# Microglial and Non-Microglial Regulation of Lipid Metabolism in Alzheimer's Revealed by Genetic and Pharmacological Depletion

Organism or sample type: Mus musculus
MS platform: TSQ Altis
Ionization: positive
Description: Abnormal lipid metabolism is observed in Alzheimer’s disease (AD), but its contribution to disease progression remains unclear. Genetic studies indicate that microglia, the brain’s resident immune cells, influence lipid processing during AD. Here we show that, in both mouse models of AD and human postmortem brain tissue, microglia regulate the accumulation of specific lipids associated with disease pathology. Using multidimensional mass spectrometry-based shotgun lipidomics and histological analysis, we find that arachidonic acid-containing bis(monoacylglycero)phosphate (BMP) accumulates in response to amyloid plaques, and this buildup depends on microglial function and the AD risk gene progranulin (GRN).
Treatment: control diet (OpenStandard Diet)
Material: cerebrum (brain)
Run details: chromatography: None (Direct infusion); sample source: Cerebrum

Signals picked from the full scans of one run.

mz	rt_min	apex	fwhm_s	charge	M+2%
991.3	0.07	1.4e5	6	-	-
872.1	0.13	1.8e5	8	-	-
911.2	0.13	1.5e5	7	-	-
971.2	0.15	2.0e5	25	-	-
655.8	0.15	1.9e5	23	-	-
975.1	0.15	1.8e5	11	-	-
534.6	0.15	1.8e5	21	-	-
877.0	0.17	2.1e5	12	-	-
593.6	0.17	2.1e5	19	-	-
595.0	0.17	2.1e5	17	-	-
638.5	0.17	1.8e5	24	-	-
965.5	0.17	1.1e5	5	-	-
622.6	0.18	2.1e5	26	-	-
592.0	0.18	1.9e5	11	-	-
510.1	0.18	1.9e5	21	-	-
955.3	0.18	1.4e5	9	-	-
905.7	0.22	1.9e5	8	-	-
596.8	0.22	1.8e5	15	-	-
643.8	0.22	1.6e5	29	-	-
942.0	0.23	2.0e5	4	-	-
568.8	0.25	2.0e5	20	-	-
561.0	0.25	1.9e5	12	-	-
718.0	0.27	2.1e5	9	-	-
655.4	0.27	1.7e5	13	-	-
965.1	0.28	2.2e5	21	-	-
699.0	0.28	2.2e5	11	-	-
860.2	0.28	2.1e5	18	-	-
999.4	0.28	2.1e5	18	-	-
538.4	0.28	2.1e5	8	-	-
579.7	0.28	2.0e5	13	-	-
857.3	0.28	1.9e5	13	-	-
853.1	0.28	1.9e5	12	-	-
630.2	0.28	1.9e5	7	-	-
604.3	0.28	1.9e5	26	-	-
570.8	0.28	1.8e5	7	-	-
986.5	0.30	2.1e5	13	-	-
606.8	0.30	1.8e5	13	-	-
921.9	0.30	1.8e5	5	-	-
575.9	0.30	1.8e5	30	-	-
611.8	0.30	1.8e5	17	-	-
685.9	0.30	1.7e5	6	-	-
520.4	0.30	1.2e5	12	-	-
975.5	0.32	2.2e5	20	-	-
931.9	0.32	2.2e5	8	-	-
925.5	0.32	2.1e5	22	-	-
616.9	0.32	2.1e5	13	-	-
941.2	0.32	2.1e5	23	-	-
933.8	0.32	2.0e5	12	-	-
979.6	0.32	2.0e5	19	-	-
591.0	0.32	1.9e5	21	-	-
619.3	0.32	1.8e5	22	-	-
665.5	0.33	2.2e5	24	-	-
959.8	0.33	2.1e5	14	-	-
880.7	0.33	2.1e5	19	-	-
660.8	0.33	2.1e5	17	-	-
922.4	0.33	2.1e5	10	-	-
891.3	0.33	2.1e5	17	-	-
587.8	0.33	2.0e5	28	-	-
625.6	0.33	2.0e5	4	-	-
929.3	0.33	1.9e5	39	-	-
590.3	0.33	1.9e5	13	-	-
690.3	0.33	1.8e5	15	-	-
936.2	0.33	1.6e5	11	-	-
554.4	0.33	1.4e5	10	-	-
534.1	0.35	2.2e5	15	-	-
983.3	0.35	2.1e5	19	-	-
951.7	0.35	2.0e5	9	-	-
576.7	0.35	1.9e5	17	-	-
608.9	0.35	1.5e5	10	-	-
881.1	0.35	1.4e5	4	-	-
886.8	0.37	1.9e5	21	-	-
656.3	0.37	1.9e5	15	-	-
641.7	0.37	1.8e5	10	-	-
992.4	0.37	1.7e5	20	-	-
689.2	0.37	1.6e5	13	-	-
540.0	0.37	1.4e5	24	-	-
506.2	0.37	1.3e5	7	-	-
625.2	0.38	2.1e5	4	-	-
596.3	0.38	2.1e5	8	-	-
641.1	0.38	2.0e5	33	-	-
560.3	0.38	1.7e5	19	-	-
620.3	0.38	1.6e5	9	-	-
542.9	0.38	1.5e5	19	-	-
602.2	0.38	1.2e5	17	-	-
995.5	0.40	2.1e5	40	-	-
729.6	0.40	2.1e5	21	-	-
516.0	0.40	1.8e5	10	-	-
579.8	0.40	1.6e5	5	-	-
559.0	0.40	1.5e5	7	-	-
513.9	0.40	1.2e5	8	-	-
572.1	0.42	1.8e5	7	-	-
574.9	0.43	2.2e5	13	-	-
988.2	0.43	2.1e5	11	-	-
582.7	0.43	2.1e5	9	-	-
703.2	0.43	2.0e5	17	-	-
505.9	0.43	1.3e5	4	-	-
569.6	0.43	1.3e5	7	-	-
561.5	0.43	1.2e5	9	-	-
968.3	0.45	2.2e5	16	-	-
970.2	0.45	2.1e5	21	-	-
895.2	0.45	2.1e5	21	-	-
980.5	0.45	2.1e5	17	-	-
925.7	0.45	2.0e5	3	-	-
921.7	0.45	2.0e5	6	-	-
873.4	0.45	2.0e5	20	-	-
954.0	0.45	2.0e5	26	-	-
966.5	0.45	2.0e5	21	-	-
524.2	0.45	1.9e5	19	-	-
602.8	0.45	1.8e5	8	-	-
568.3	0.45	1.4e5	10	-	-
514.3	0.45	1.1e5	5	-	-
563.0	0.47	2.2e5	13	-	-
627.4	0.47	1.9e5	20	-	-
560.6	0.47	1.6e5	9	-	-
571.2	0.47	1.5e5	8	-	-
555.6	0.47	1.2e5	19	-	-
718.5	0.48	2.1e5	10	-	-
523.5	0.48	2.1e5	21	-	-
992.0	0.48	1.8e5	23	-	-
685.9	0.48	1.2e5	5	-	-
981.7	0.50	2.1e5	18	-	-
506.4	0.50	2.1e5	9	-	-
863.8	0.50	2.0e5	4	-	-
638.1	0.50	1.9e5	10	-	-
549.0	0.50	1.9e5	3	-	-
643.3	0.50	1.8e5	5	-	-
504.0	0.50	1.1e5	11	-	-
633.2	0.52	2.2e5	4	-	-
985.7	0.52	2.2e5	10	-	-
536.4	0.52	2.0e5	8	-	-
525.7	0.52	2.0e5	7	-	-
670.8	0.52	1.9e5	7	-	-
593.6	0.52	1.9e5	10	-	-
537.4	0.52	1.8e5	5	-	-
948.1	0.52	1.7e5	5	-	-
544.1	0.52	1.5e5	16	-	-
937.7	0.53	2.2e5	6	-	-
617.3	0.53	2.2e5	11	-	-
939.2	0.53	2.1e5	6	-	-
719.0	0.53	2.1e5	12	-	-
591.2	0.53	2.0e5	6	-	-
610.4	0.53	1.9e5	14	-	-
979.3	0.53	1.8e5	6	-	-
981.0	0.53	1.7e5	7	-	-
975.8	0.53	1.7e5	7	-	-
941.8	0.55	2.1e5	5	-	-
954.5	0.55	2.1e5	22	-	-
911.9	0.55	2.1e5	5	-	-
613.0	0.55	2.0e5	6	-	-
595.1	0.55	2.0e5	9	-	-
684.7	0.55	1.9e5	9	-	-
565.5	0.55	1.9e5	6	-	-
549.6	0.55	1.9e5	6	-	-
590.0	0.55	1.8e5	5	-	-
545.0	0.57	2.1e5	11	-	-
587.2	0.57	2.0e5	18	-	-
659.8	0.57	1.9e5	16	-	-
892.0	0.57	1.8e5	7	-	-
972.0	0.57	1.6e5	8	-	-
531.5	0.57	1.6e5	9	-	-
655.5	0.57	1.5e5	9	-	-
650.4	0.58	1.8e5	7	-	-
995.1	0.58	1.7e5	4	-	-
563.2	0.58	1.6e5	7	-	-
563.7	0.58	1.4e5	7	-	-
654.2	0.58	1.3e5	12	-	-
646.3	0.58	1.2e5	9	-	-
869.8	0.60	1.9e5	11	-	-
698.1	0.60	1.9e5	7	-	-
656.4	0.60	1.9e5	8	-	-
667.1	0.60	1.9e5	10	-	-
615.8	0.60	1.9e5	5	-	-
905.3	0.60	1.8e5	5	-	-
519.0	0.60	1.7e5	10	-	-
515.8	0.60	1.5e5	4	-	-
606.5	0.60	1.4e5	11	-	-
605.8	0.60	1.3e5	12	-	-
561.9	0.60	1.3e5	13	-	-
657.9	0.60	1.3e5	4	-	-
994.2	0.60	1.2e5	7	-	-
533.6	0.60	1.1e5	29	-	-
512.8	0.60	9.0e4	11	-	-
648.7	0.60	8.1e4	9	-	-
956.0	0.62	2.1e5	8	-	-
698.7	0.62	2.1e5	7	-	-
922.0	0.62	2.0e5	8	-	-
997.2	0.62	1.9e5	10	-	-
528.6	0.62	1.8e5	10	-	-
923.7	0.62	1.7e5	10	-	-
666.0	0.62	1.7e5	12	-	-
538.5	0.62	1.5e5	4	-	-
612.2	0.62	1.4e5	15	-	-
881.0	0.62	1.4e5	9	-	-
546.0	0.62	1.3e5	15	-	-
570.5	0.62	1.3e5	8	-	-
566.5	0.62	9.4e4	14	-	-
966.9	0.63	2.1e5	6	-	-
887.5	0.63	1.9e5	6	-	-
999.5	0.63	1.9e5	9	-	-
969.2	0.63	1.8e5	10	-	-
